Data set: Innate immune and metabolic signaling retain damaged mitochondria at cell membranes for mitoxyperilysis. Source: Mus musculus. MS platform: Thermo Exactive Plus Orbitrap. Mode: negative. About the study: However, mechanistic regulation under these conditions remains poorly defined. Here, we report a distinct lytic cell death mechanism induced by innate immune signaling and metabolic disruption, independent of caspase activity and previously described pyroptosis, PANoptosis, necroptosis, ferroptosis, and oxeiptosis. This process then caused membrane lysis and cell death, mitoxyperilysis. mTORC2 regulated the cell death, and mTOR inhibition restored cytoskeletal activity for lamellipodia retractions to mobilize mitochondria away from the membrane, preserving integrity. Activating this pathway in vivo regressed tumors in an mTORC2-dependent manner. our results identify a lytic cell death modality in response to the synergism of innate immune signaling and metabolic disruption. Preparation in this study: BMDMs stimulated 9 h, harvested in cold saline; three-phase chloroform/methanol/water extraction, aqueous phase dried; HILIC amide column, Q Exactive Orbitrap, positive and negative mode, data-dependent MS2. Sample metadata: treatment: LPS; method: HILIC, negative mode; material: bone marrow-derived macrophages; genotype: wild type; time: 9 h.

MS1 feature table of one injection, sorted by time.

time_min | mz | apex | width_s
14.94 | 707.487 | 6.3e5 | 7
14.94 | 764.448 | 6.3e5 | 9
14.94 | 708.486 | 5.0e5 | 7
14.94 | 614.557 | 4.3e5 | 16
14.94 | 706.489 | 4.0e5 | 14
14.94 | 763.450 | 3.5e5 | 9
14.94 | 762.452 | 3.5e5 | 9
14.94 | 882.363 | 3.4e5 | 11
14.94 | 626.540 | 2.6e5 | 14
14.94 | 684.500 | 2.4e5 | 14
14.94 | 704.492 | 2.4e5 | 9
14.94 | 769.441 | 2.2e5 | 9
14.94 | 295.820 | 2.1e5 | 11
14.94 | 510.620 | 2.0e5 | 11
14.94 | 848.391 | 1.8e5 | 7
14.94 | 594.563 | 1.7e5 | 7
14.94 | 94.901 | 1.6e5 | 16
14.94 | 92.915 | 1.2e5 | 7
14.94 | 293.823 | 1.2e5 | 9
14.94 | 711.481 | 1.2e5 | 9
14.98 | 674.514 | 1.1e6 | 16
14.98 | 790.432 | 1.1e6 | 16
14.98 | 646.532 | 1.1e6 | 16
14.98 | 800.417 | 8.6e5 | 16
14.98 | 682.502 | 7.3e5 | 16
14.98 | 852.386 | 7.1e5 | 14
14.98 | 793.427 | 6.4e5 | 14
14.98 | 824.403 | 6.1e5 | 14
14.98 | 825.402 | 6.0e5 | 16
14.98 | 850.389 | 4.9e5 | 16
14.98 | 740.460 | 4.9e5 | 16
14.98 | 645.533 | 4.9e5 | 14
14.98 | 732.472 | 4.8e5 | 16
14.98 | 652.523 | 4.8e5 | 14
14.98 | 822.406 | 3.8e5 | 16
14.98 | 821.407 | 3.0e5 | 14
14.98 | 705.491 | 3.0e5 | 18
14.98 | 604.588 | 2.9e5 | 14
14.98 | 672.515 | 2.6e5 | 14
14.98 | 881.365 | 2.4e5 | 11
